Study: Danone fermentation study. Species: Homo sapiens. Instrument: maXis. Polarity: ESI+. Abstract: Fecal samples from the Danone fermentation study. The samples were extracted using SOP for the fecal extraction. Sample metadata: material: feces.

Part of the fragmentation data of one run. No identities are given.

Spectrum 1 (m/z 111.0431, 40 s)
ABUNDANT (>30%): 96.010, 111.044. LESS ABUNDANT (5-30%): 77.998, 87.005, 95.993, 97.011, 99.019, 105.015.

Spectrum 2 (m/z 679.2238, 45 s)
ABUNDANT (>30%): 337.104, 365.137. LESS ABUNDANT (5-30%): 339.109, 366.149, 367.139. LOW ABUNDANCE (<5%): 163.077, 166.056, 166.956, 177.114, 238.938, 243.016, 299.958, 338.107, 430.481, 459.536, 463.007, 493.109, 497.391, 503.053, 513.055, 564.824, 587.842.

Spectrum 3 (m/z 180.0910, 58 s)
ABUNDANT (>30%): 171.086, 180.092. LESS ABUNDANT (5-30%): 107.085, 125.098, 143.109. LOW ABUNDANCE (<5%): 95.971, 109.040, 115.008, 127.058, 129.980, 147.031, 151.076, 162.160, 162.823, 165.045, 168.083, 169.081, 170.062, 171.052, 171.191, 172.089, 177.125.

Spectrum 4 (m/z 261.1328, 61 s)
ABUNDANT (>30%): 261.131. LESS ABUNDANT (5-30%): 143.107, 158.001, 171.086, 178.960, 180.098, 202.054, 215.980, 232.993, 243.029. LOW ABUNDANCE (<5%): 116.963, 125.100, 174.139, 181.093, 199.027, 199.046, 199.069, 207.136, 214.146, 217.018, 233.075, 237.949.

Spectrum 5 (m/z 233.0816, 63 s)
ABUNDANT (>30%): 233.078. LESS ABUNDANT (5-30%): 86.067, 149.010, 160.907, 163.016, 176.078, 187.115, 188.927, 189.089, 192.915, 193.079, 197.012, 199.102, 209.067, 215.092. LOW ABUNDANCE (<5%): 187.000.

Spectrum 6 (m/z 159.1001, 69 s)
ABUNDANT (>30%): 97.066, 141.090. LESS ABUNDANT (5-30%): 99.083, 106.994, 113.092, 123.080, 126.045, 131.977, 132.962, 137.020, 143.983, 148.033, 153.961.

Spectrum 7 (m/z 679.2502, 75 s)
ABUNDANT (>30%): 337.103, 365.136. LESS ABUNDANT (5-30%): 163.073, 338.103, 366.145. LOW ABUNDANCE (<5%): 150.055, 210.899, 233.037, 243.084, 267.050, 339.120, 365.044, 420.035, 454.380, 456.882, 465.403, 484.914, 486.109, 564.908, 569.915, 608.016, 638.795.

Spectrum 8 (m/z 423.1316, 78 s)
ABUNDANT (>30%): 139.037, 291.085. LESS ABUNDANT (5-30%): 105.035, 110.971, 125.095, 149.061, 151.038, 165.054, 189.055, 207.053, 221.076, 253.980, 292.086, 316.041, 350.005, 352.830, 365.127, 373.093, 378.982, 383.008, 385.820, 407.817.

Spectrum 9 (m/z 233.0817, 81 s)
ABUNDANT (>30%): 233.078. LESS ABUNDANT (5-30%): 105.032, 120.990, 131.932, 179.003, 181.045, 185.996, 187.013, 197.018, 209.069, 213.965, 215.020, 225.074. LOW ABUNDANCE (<5%): 163.074, 191.033, 203.042, 219.076.

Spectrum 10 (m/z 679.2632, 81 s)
ABUNDANT (>30%): 337.102, 365.135. LESS ABUNDANT (5-30%): 338.107, 366.143. LOW ABUNDANCE (<5%): 209.036, 283.134, 292.937, 294.006, 326.999, 327.118, 339.105, 360.676, 365.088, 367.137, 388.244, 489.731, 518.057, 538.558, 539.001, 555.050, 584.093, 604.762.

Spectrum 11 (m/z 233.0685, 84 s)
ABUNDANT (>30%): 105.034, 200.063, 209.063, 224.976. LESS ABUNDANT (5-30%): 132.955, 160.989, 178.061, 186.996, 190.967, 192.773, 202.942, 215.023, 221.068.

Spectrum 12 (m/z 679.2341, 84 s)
ABUNDANT (>30%): 337.103, 365.137, 366.140. LOW ABUNDANCE (<5%): 180.919, 201.005, 238.995, 290.027, 307.006, 337.019, 338.121, 342.281, 343.096, 365.054, 434.052, 437.153, 485.085, 508.152, 530.918, 584.801, 596.116, 611.630, 657.104.

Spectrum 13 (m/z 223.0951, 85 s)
ABUNDANT (>30%): 223.097. LESS ABUNDANT (5-30%): 77.037, 93.066, 107.049, 129.977, 136.934, 149.020, 159.971, 162.067, 175.019, 177.054, 178.973, 179.087, 182.821, 197.010, 204.054, 204.089, 205.119, 207.141, 221.074. LOW ABUNDANCE (<5%): 106.035, 188.966.

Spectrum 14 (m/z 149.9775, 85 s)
ABUNDANT (>30%): 105.032, 149.977. LESS ABUNDANT (5-30%): 106.038, 127.991, 131.089, 132.003, 134.939, 138.028, 138.044.

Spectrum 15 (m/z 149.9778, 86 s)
ABUNDANT (>30%): 149.977. LESS ABUNDANT (5-30%): 105.034, 132.003. LOW ABUNDANCE (<5%): 104.008, 105.067, 106.033, 110.006, 118.933, 139.050, 146.014, 148.016.

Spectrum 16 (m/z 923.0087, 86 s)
ABUNDANT (>30%): 789.992, 923.011. LESS ABUNDANT (5-30%): 229.922, 247.929, 250.912, 256.962, 321.931, 453.950, 454.930, 523.951, 563.967, 565.964, 657.971, 677.977, 678.984, 790.997. LOW ABUNDANCE (<5%): 166.027, 248.910, 341.937, 545.960, 566.952, 789.908.

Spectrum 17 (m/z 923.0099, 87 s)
ABUNDANT (>30%): 677.977, 789.989, 923.013. LESS ABUNDANT (5-30%): 185.950, 229.927, 245.935, 247.932, 250.911, 254.972, 319.935, 320.921, 321.933, 330.964, 342.918, 411.942, 451.952, 453.955, 545.952, 565.966, 678.966, 791.000. LOW ABUNDANCE (<5%): 256.965.

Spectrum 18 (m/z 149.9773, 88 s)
ABUNDANT (>30%): 105.035, 149.976. LESS ABUNDANT (5-30%): 118.042, 132.005. LOW ABUNDANCE (<5%): 92.958, 102.973, 104.005, 107.061, 117.896, 122.017, 122.951, 129.042, 131.919, 133.088, 135.053, 136.927, 147.048.

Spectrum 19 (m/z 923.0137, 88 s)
ABUNDANT (>30%): 789.988, 923.011. LESS ABUNDANT (5-30%): 229.924, 247.932, 250.914, 319.938, 321.932, 361.948, 433.952, 453.947, 454.934, 545.966, 565.967, 657.963, 677.979, 790.985. LOW ABUNDANCE (<5%): 245.940, 249.928, 341.937, 563.970, 566.962, 678.982.

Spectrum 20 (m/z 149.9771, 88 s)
ABUNDANT (>30%): 149.978. LESS ABUNDANT (5-30%): 105.032, 106.037, 131.999, 134.954. LOW ABUNDANCE (<5%): 77.040, 96.056, 117.021, 118.029, 122.005, 126.040, 127.002, 127.052, 138.037, 139.009, 144.982.

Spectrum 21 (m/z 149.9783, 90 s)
ABUNDANT (>30%): 105.034, 149.977. LESS ABUNDANT (5-30%): 78.043, 99.006, 105.073, 106.034, 123.080, 131.973, 132.002, 134.954, 139.980, 146.076.

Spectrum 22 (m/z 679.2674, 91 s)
ABUNDANT (>30%): 337.104, 365.134. LESS ABUNDANT (5-30%): 338.109, 366.138. LOW ABUNDANCE (<5%): 140.048, 253.107, 254.972, 257.089, 276.879, 279.905, 285.055, 291.089, 299.050, 365.000, 365.365, 365.835, 367.141, 368.140, 510.777, 577.548, 637.530, 677.229.

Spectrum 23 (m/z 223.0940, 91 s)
ABUNDANT (>30%): 223.096. LESS ABUNDANT (5-30%): 159.973, 206.131. LOW ABUNDANCE (<5%): 97.973, 105.036, 129.983, 133.959, 154.938, 164.914, 180.984, 181.983, 187.148, 189.108, 205.083, 205.195, 206.007, 207.137, 209.063, 215.021, 220.009.

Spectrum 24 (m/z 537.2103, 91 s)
ABUNDANT (>30%): 337.102. LESS ABUNDANT (5-30%): 204.982, 223.095, 225.107, 283.025, 338.108, 339.104, 423.033, 499.467. LOW ABUNDANCE (<5%): 149.060, 201.003, 212.979, 215.026, 277.088, 295.042, 298.112, 319.140, 362.031, 365.131, 432.667, 448.038, 507.500.

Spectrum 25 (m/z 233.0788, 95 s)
ABUNDANT (>30%): 233.080. LESS ABUNDANT (5-30%): 105.021, 105.033, 113.963, 119.085, 123.039, 124.084, 152.043, 163.070, 178.998, 181.043, 197.015, 205.063, 215.018, 218.062, 228.959, 230.995.

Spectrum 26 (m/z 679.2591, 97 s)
ABUNDANT (>30%): 337.106, 365.137. LESS ABUNDANT (5-30%): 338.107, 365.076, 366.137. LOW ABUNDANCE (<5%): 167.154, 185.799, 197.018, 211.009, 261.084, 315.003, 339.115, 363.019, 365.048, 367.094, 367.143, 379.104, 395.886, 441.241, 462.134, 497.077, 529.110.

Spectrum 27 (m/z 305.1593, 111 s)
ABUNDANT (>30%): 137.061, 305.157. LESS ABUNDANT (5-30%): 122.035, 138.062. LOW ABUNDANCE (<5%): 105.031, 124.052, 135.992, 137.098, 140.069, 143.033, 154.955, 165.995, 171.070, 241.119, 243.014, 253.079, 257.066, 263.077, 265.078, 267.061, 268.196, 287.143.

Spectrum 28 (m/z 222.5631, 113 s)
ABUNDANT (>30%): 85.103, 107.086, 128.988, 135.044, 144.055, 154.946, 161.040, 163.075, 177.955, 180.046, 185.155, 193.057, 195.969, 197.010, 198.017, 203.056.

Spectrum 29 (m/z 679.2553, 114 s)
ABUNDANT (>30%): 337.107, 365.137. LESS ABUNDANT (5-30%): 337.057, 338.108, 366.140, 367.133. LOW ABUNDANCE (<5%): 143.074, 205.897, 214.034, 255.012, 328.091, 329.021, 341.120, 345.880, 365.204, 371.053, 425.100, 426.963, 427.169, 439.063, 491.007, 579.000.

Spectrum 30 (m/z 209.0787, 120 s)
ABUNDANT (>30%): 209.080. LESS ABUNDANT (5-30%): 105.036, 135.115, 140.072, 149.062, 152.082, 156.977, 168.947, 186.969, 190.122, 197.060. LOW ABUNDANCE (<5%): 159.040, 169.119, 179.067.

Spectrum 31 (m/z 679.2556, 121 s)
ABUNDANT (>30%): 337.103, 365.134. LESS ABUNDANT (5-30%): 338.110, 366.139. LOW ABUNDANCE (<5%): 90.055, 153.048, 163.040, 167.066, 262.727, 327.111, 336.105, 365.177, 384.028, 440.516, 460.847, 478.889, 527.214, 547.531, 555.613, 561.709, 595.544, 612.897.

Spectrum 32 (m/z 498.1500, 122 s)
ABUNDANT (>30%): 185.081, 498.153. LESS ABUNDANT (5-30%): 115.037, 125.058, 133.050, 143.003, 153.055, 167.070, 186.087, 187.068, 197.080, 209.079, 227.087, 259.041, 259.063, 261.115, 263.089, 281.104, 317.089, 337.100, 361.110, 472.111.

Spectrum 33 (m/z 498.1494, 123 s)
ABUNDANT (>30%): 185.081, 498.152. LESS ABUNDANT (5-30%): 97.031, 133.045, 153.056, 154.062, 170.058, 186.085, 197.082, 209.081, 227.091, 268.071, 281.104, 299.040, 299.109, 301.063, 313.056, 347.135. LOW ABUNDANCE (<5%): 87.044, 185.016, 259.068, 454.131.

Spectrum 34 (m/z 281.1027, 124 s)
ABUNDANT (>30%): 185.082, 259.070, 268.070. LESS ABUNDANT (5-30%): 110.975, 124.993, 128.989, 152.988, 153.058, 154.066, 167.024, 170.055, 171.107, 177.007, 178.061, 184.071, 207.067, 211.057, 223.055, 232.061, 259.745, 263.090, 277.078.

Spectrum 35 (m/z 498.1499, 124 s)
ABUNDANT (>30%): 185.080, 498.148. LESS ABUNDANT (5-30%): 115.038, 133.047, 134.052, 153.054, 154.058, 169.059, 209.083, 221.036, 227.093, 232.065, 251.128, 281.101, 299.102, 317.086, 317.121, 337.107, 347.135, 432.135. LOW ABUNDANCE (<5%): 259.056, 340.091.

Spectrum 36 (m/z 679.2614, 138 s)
ABUNDANT (>30%): 337.105, 365.136. LESS ABUNDANT (5-30%): 366.142. LOW ABUNDANCE (<5%): 215.943, 223.073, 299.087, 337.060, 338.106, 339.107, 340.775, 341.198, 341.934, 367.181, 394.012, 397.070, 399.140, 449.349, 486.060, 487.661, 498.050, 516.324, 576.042.

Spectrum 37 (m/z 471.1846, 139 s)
ABUNDANT (>30%): 471.182. LESS ABUNDANT (5-30%): 112.011, 209.122, 234.087, 441.168. LOW ABUNDANCE (<5%): 84.018, 153.060, 158.995, 167.120, 179.005, 195.078, 207.103, 209.088, 217.079, 235.074, 237.067, 260.163, 290.986, 329.117, 348.095, 457.405, 469.251.

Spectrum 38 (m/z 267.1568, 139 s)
ABUNDANT (>30%): 267.158. LESS ABUNDANT (5-30%): 97.068, 101.023, 137.060, 161.068, 209.104, 210.129, 213.130, 216.076, 249.114. LOW ABUNDANCE (<5%): 105.034, 117.067, 138.018, 152.062, 168.911, 189.054, 197.008, 210.773, 223.018, 231.101, 249.162, 263.038.

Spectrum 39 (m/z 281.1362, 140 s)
ABUNDANT (>30%): 281.138. LESS ABUNDANT (5-30%): 263.110, 265.142. LOW ABUNDANCE (<5%): 117.001, 118.924, 133.067, 135.046, 160.901, 173.057, 204.047, 209.087, 217.020, 217.978, 223.046, 227.015, 243.077, 245.103, 251.122, 265.117, 268.081, 279.050, 279.115.

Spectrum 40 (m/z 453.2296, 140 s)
ABUNDANT (>30%): 435.227, 453.233. LESS ABUNDANT (5-30%): 81.033, 107.086, 140.070, 165.055, 168.078, 181.094, 186.932, 190.847, 249.097, 280.071, 316.177, 340.064, 342.093, 346.126, 373.076, 381.112, 387.113, 437.212, 450.210, 451.215.

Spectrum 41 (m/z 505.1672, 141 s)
ABUNDANT (>30%): 365.135, 505.169. LESS ABUNDANT (5-30%): 171.114, 191.007, 196.137, 199.061, 200.068, 215.061, 234.999, 251.127, 264.039, 273.103, 305.079, 360.004, 365.093, 366.135, 397.671, 415.135, 433.154, 434.170, 490.146, 503.182.

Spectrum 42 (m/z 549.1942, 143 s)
ABUNDANT (>30%): 337.104, 549.193. LESS ABUNDANT (5-30%): 188.029, 234.081, 258.115, 264.150, 267.089, 288.069, 307.118, 325.164, 338.103, 360.087, 365.127, 366.133, 376.945, 387.141, 401.113, 407.023, 430.923, 470.736, 471.152, 509.695.

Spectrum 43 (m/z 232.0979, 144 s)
ABUNDANT (>30%): 98.974, 105.033, 114.981, 128.061, 142.996, 153.088, 159.072, 171.031, 171.072, 172.071, 186.955, 193.000, 197.013, 198.051, 200.073, 202.067, 209.090, 214.140, 232.098. LESS ABUNDANT (5-30%): 165.094, 174.052, 217.126.

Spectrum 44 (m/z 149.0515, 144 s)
ABUNDANT (>30%): 105.034. LESS ABUNDANT (5-30%): 74.978, 130.008, 132.028, 137.056. LOW ABUNDANCE (<5%): 106.049, 113.961, 130.968, 131.929, 145.060.

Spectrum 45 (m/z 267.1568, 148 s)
ABUNDANT (>30%): 267.160. LESS ABUNDANT (5-30%): 249.064, 249.117. LOW ABUNDANCE (<5%): 89.027, 131.087, 135.084, 159.086, 161.053, 166.131, 175.095, 184.068, 188.112, 189.070, 220.008, 220.112, 226.107, 243.040, 244.038, 249.150, 250.120, 251.090, 258.005.

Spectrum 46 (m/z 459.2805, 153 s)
ABUNDANT (>30%): 89.061, 133.085, 177.113, 459.275. LESS ABUNDANT (5-30%): 90.065, 107.077, 117.093, 131.073, 133.058, 178.112, 221.138, 239.150, 267.170, 271.103, 309.167, 316.183, 319.105, 346.113, 372.233, 415.248, 431.105, 457.211.

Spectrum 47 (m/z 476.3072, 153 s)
ABUNDANT (>30%): 89.057, 133.083, 459.281, 476.309. LESS ABUNDANT (5-30%): 105.032, 177.117, 209.121, 214.037, 248.074, 249.116, 265.160, 267.160, 317.092, 337.101, 338.095, 353.212, 386.784, 413.653, 460.288, 461.302, 474.244. LOW ABUNDANCE (<5%): 186.047.

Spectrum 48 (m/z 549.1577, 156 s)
ABUNDANT (>30%): 337.105, 549.156. LESS ABUNDANT (5-30%): 181.050, 206.040, 233.083, 234.120, 267.153, 297.129, 305.138, 307.154, 310.280, 337.070, 338.106, 339.125, 361.105, 365.137, 401.150, 419.143, 455.169, 527.011, 547.146, 547.216.

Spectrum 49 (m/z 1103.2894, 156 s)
ABUNDANT (>30%): 563.140, 564.147. LESS ABUNDANT (5-30%): 151.037, 169.061, 263.098, 318.123, 334.941, 403.035, 475.165, 535.140, 536.150, 540.110, 567.172, 569.803, 587.051, 589.833, 591.162, 680.623, 740.430, 889.186, 1028.158, 1044.372.

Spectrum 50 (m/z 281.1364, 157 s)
ABUNDANT (>30%): 281.135. LESS ABUNDANT (5-30%): 105.036, 155.068, 165.084, 195.069, 251.123, 252.138, 265.145. LOW ABUNDANCE (<5%): 97.062, 119.043, 121.029, 137.059, 172.070, 179.069, 230.056, 233.115, 239.068, 247.087, 251.066, 253.058, 263.169, 270.055.

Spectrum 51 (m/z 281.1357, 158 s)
ABUNDANT (>30%): 251.122, 281.136. LESS ABUNDANT (5-30%): 99.039, 105.038, 110.064, 151.078, 160.072, 175.071, 188.087, 200.938, 223.981, 237.027, 243.110, 245.085, 258.905, 262.180, 266.157, 279.145. LOW ABUNDANCE (<5%): 137.100, 163.046, 235.082, 250.035.

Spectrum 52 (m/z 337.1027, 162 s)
ABUNDANT (>30%): 337.105. LESS ABUNDANT (5-30%): 305.097. LOW ABUNDANCE (<5%): 137.134, 161.059, 170.996, 186.041, 189.011, 197.014, 207.022, 214.014, 219.105, 224.071, 247.044, 249.046, 249.116, 250.113, 255.019, 257.063, 257.087, 258.251, 269.086, 314.102.

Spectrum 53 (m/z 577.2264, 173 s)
ABUNDANT (>30%): 577.229. LESS ABUNDANT (5-30%): 263.131, 265.141, 267.156, 337.106, 338.111, 365.137. LOW ABUNDANCE (<5%): 165.017, 182.063, 261.112, 267.122, 285.863, 287.156, 305.093, 307.149, 347.429, 366.076, 482.525, 491.770, 546.340, 575.193, 575.226.

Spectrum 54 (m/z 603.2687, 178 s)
ABUNDANT (>30%): 245.071, 263.079, 415.164. LESS ABUNDANT (5-30%): 181.047, 227.061, 264.086, 416.167. LOW ABUNDANCE (<5%): 155.069, 182.053, 201.043, 209.048, 245.153, 246.072, 263.153, 281.094, 307.078, 365.134, 393.192, 417.167, 419.161, 433.179, 434.175.

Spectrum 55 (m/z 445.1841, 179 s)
ABUNDANT (>30%): 445.186. LESS ABUNDANT (5-30%): 135.116, 185.048, 239.124, 364.169, 443.133. LOW ABUNDANCE (<5%): 115.037, 151.147, 203.066, 227.059, 245.062, 263.104, 266.020, 273.120, 332.150, 342.164, 372.111, 382.110, 401.067, 420.113, 424.138, 427.087.

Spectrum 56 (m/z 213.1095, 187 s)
ABUNDANT (>30%): 105.033, 106.037, 149.061, 150.064. LESS ABUNDANT (5-30%): 151.065, 213.109. LOW ABUNDANCE (<5%): 89.056, 96.055, 107.041, 126.044, 133.130, 149.027, 150.020, 170.042.

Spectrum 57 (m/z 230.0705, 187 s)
ABUNDANT (>30%): 105.034, 215.023, 230.070. LESS ABUNDANT (5-30%): 106.037, 149.060, 150.062, 179.002, 181.038, 197.012, 207.053, 225.065. LOW ABUNDANCE (<5%): 77.037, 95.048, 119.002, 145.016, 151.065, 160.991, 163.028, 180.004, 198.016, 212.103, 216.025.

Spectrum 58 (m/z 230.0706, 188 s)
ABUNDANT (>30%): 105.034, 215.022, 230.070. LESS ABUNDANT (5-30%): 106.037, 149.060, 150.063, 160.990, 163.027, 179.002, 181.038, 197.013, 207.053, 225.064. LOW ABUNDANCE (<5%): 77.038, 95.049, 100.992, 117.003, 145.018, 161.993, 212.101, 216.026, 227.066.

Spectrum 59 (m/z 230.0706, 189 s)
ABUNDANT (>30%): 105.034, 215.022, 230.070. LESS ABUNDANT (5-30%): 106.038, 145.018, 149.059, 150.064, 163.029, 179.002, 181.038, 197.012, 207.055, 225.064. LOW ABUNDANCE (<5%): 119.004, 160.993, 191.008, 201.079, 211.072, 211.096, 212.097, 216.029, 226.070.

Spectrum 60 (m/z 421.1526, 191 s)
ABUNDANT (>30%): 149.060, 211.096, 247.086, 421.151. LESS ABUNDANT (5-30%): 94.987, 105.033, 129.057, 143.975, 163.078, 176.098, 181.991, 190.110, 197.012, 199.067, 215.024, 229.073, 233.083, 367.186, 374.915, 401.173, 403.087, 405.199.
